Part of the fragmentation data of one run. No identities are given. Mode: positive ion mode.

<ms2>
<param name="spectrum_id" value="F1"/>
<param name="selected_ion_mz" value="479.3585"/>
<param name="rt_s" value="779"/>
<mz_values>88.113 89.116</mz_values>
<intensity_values>100 22</intensity_values>
</ms2>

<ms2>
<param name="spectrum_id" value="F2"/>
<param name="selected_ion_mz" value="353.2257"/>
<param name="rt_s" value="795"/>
<mz_values>98.975 149.026 232.920 232.981 234.183 250.991 292.966 353.230</mz_values>
<intensity_values>1 1 1 1 1 1 1 100</intensity_values>
</ms2>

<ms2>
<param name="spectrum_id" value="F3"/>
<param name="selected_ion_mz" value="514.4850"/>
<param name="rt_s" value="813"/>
<mz_values>88.113 102.129 514.483</mz_values>
<intensity_values>100 4 87</intensity_values>
</ms2>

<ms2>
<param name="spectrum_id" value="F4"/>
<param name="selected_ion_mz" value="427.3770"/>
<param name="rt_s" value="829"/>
<mz_values>102.129 104.993 121.102 139.108 185.117 262.981 262.994 323.034 339.047 341.030 344.984 427.372</mz_values>
<intensity_values>66 14 6 13 60 85 22 35 15 15 100 46</intensity_values>
</ms2>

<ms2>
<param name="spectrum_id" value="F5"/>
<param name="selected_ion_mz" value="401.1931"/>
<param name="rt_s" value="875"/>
<mz_values>59.064 62.984 88.113 89.117 128.955 214.957 269.105 280.933 289.069 296.958 298.944 340.931 341.093 401.193</mz_values>
<intensity_values>2 1 10 2 2 1 1 1 7 4 1 1 7 100</intensity_values>
</ms2>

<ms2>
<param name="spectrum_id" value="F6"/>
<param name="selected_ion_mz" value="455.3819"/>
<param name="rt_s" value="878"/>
<mz_values>88.112 102.128 302.145 413.266 414.270 455.384</mz_values>
<intensity_values>6 5 2 10 100 20</intensity_values>
</ms2>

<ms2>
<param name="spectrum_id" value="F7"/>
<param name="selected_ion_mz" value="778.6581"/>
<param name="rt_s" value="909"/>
<mz_values>221.048 237.043 239.055 253.035 461.296 473.327 479.299 491.338 725.608 731.583 743.620 760.646 761.626 778.657</mz_values>
<intensity_values>12 8 3 3 5 13 3 17 3 4 100 4 24 82</intensity_values>
</ms2>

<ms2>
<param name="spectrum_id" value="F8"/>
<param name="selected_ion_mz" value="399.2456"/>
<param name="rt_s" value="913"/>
<mz_values>180.978 199.075 234.900 256.963 274.973 279.039 299.157 299.169 337.890 338.968 339.156 356.978 381.313 399.248</mz_values>
<intensity_values>6 6 4 27 10 9 4 4 3 100 5 15 13 42</intensity_values>
</ms2>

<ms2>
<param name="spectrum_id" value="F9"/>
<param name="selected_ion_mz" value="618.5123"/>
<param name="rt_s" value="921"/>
<mz_values>88.112 102.128 228.268 413.259 618.508</mz_values>
<intensity_values>39 3 25 14 100</intensity_values>
</ms2>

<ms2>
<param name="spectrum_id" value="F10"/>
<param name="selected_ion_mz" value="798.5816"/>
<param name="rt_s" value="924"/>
<mz_values>113.133 149.023 167.034 261.148 279.159 391.284 408.310 798.584</mz_values>
<intensity_values>2 22 10 4 9 100 2 12</intensity_values>
</ms2>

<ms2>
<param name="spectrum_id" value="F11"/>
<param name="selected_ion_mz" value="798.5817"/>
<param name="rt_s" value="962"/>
<mz_values>149.023 167.034 261.149 279.158 391.284 408.305 798.580</mz_values>
<intensity_values>21 7 3 8 100 2 12</intensity_values>
</ms2>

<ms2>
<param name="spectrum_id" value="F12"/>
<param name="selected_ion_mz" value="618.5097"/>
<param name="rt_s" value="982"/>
<mz_values>88.114 102.128 228.264 413.273 618.510</mz_values>
<intensity_values>27 3 19 13 100</intensity_values>
</ms2>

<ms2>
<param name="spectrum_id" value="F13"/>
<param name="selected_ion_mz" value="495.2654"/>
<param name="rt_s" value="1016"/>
<mz_values>301.140 413.265 495.268</mz_values>
<intensity_values>4 100 13</intensity_values>
</ms2>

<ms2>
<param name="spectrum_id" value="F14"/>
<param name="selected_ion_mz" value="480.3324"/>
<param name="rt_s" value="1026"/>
<mz_values>88.113 89.117 90.119 102.128 281.050 372.969 480.328</mz_values>
<intensity_values>100 31 3 5 7 3 10</intensity_values>
</ms2>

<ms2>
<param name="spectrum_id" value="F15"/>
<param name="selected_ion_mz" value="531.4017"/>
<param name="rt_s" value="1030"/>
<mz_values>88.119 105.000 273.180 291.204 339.068 345.214 449.361 471.182 531.404</mz_values>
<intensity_values>1 8 2 2 1 7 4 5 100</intensity_values>
</ms2>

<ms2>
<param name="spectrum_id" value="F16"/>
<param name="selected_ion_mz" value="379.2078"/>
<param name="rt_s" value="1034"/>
<mz_values>80.950 149.024 154.931 172.944 196.940 214.952 232.966 256.967 256.996 258.958 275.012 276.959 276.976 318.997</mz_values>
<intensity_values>4 37 7 25 11 100 15 22 19 7 18 3 8 26</intensity_values>
</ms2>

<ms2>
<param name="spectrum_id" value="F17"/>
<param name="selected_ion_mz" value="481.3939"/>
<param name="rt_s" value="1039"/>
<mz_values>88.113 89.117 102.130 214.947 223.066 257.000 275.012 338.969 360.951 361.002 379.010 413.266 420.971 481.393</mz_values>
<intensity_values>100 51 14 21 16 33 50 13 10 27 40 22 26 51</intensity_values>
</ms2>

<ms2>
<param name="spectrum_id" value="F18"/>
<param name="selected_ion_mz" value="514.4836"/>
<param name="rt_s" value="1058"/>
<mz_values>88.113 514.487</mz_values>
<intensity_values>96 100</intensity_values>
</ms2>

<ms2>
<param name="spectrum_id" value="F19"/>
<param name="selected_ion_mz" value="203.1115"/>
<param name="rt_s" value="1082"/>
<mz_values>82.999 83.032 101.008 102.010 119.021 143.020 143.033 143.056 157.082 159.084 161.029 161.067 168.114 203.108</mz_values>
<intensity_values>42 3 100 6 13 11 4 41 4 6 14 15 6 36</intensity_values>
</ms2>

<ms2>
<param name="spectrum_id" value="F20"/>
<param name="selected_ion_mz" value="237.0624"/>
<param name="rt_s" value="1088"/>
<mz_values>54.988 71.954 98.976 116.968 116.988 158.996 159.033 159.070 177.008 177.046 195.036 219.017 219.052 219.088</mz_values>
<intensity_values>3 4 100 15 7 51 28 4 14 8 15 5 13 5</intensity_values>
</ms2>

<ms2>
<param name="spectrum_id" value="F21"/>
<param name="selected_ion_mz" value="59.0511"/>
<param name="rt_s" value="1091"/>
<mz_values>59.064 59.074 59.077</mz_values>
<intensity_values>100 14 16</intensity_values>
</ms2>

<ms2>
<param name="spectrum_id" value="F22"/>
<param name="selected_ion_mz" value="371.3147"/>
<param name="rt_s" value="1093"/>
<mz_values>59.063 166.951 166.959 179.006 250.983 268.961 268.974 268.992 293.212 298.983 308.931 354.241 354.347 371.313</mz_values>
<intensity_values>97 64 29 10 35 20 53 12 13 26 52 56 28 100</intensity_values>
</ms2>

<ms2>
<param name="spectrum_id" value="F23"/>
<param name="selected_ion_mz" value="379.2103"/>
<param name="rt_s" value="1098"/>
<mz_values>149.024 172.943 196.946 214.954 232.962 256.888 256.964 256.999 258.956 274.976 275.008 276.956 276.977 319.002</mz_values>
<intensity_values>12 12 9 100 17 6 33 11 25 11 14 7 6 8</intensity_values>
</ms2>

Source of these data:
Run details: run type: pooled QC
Data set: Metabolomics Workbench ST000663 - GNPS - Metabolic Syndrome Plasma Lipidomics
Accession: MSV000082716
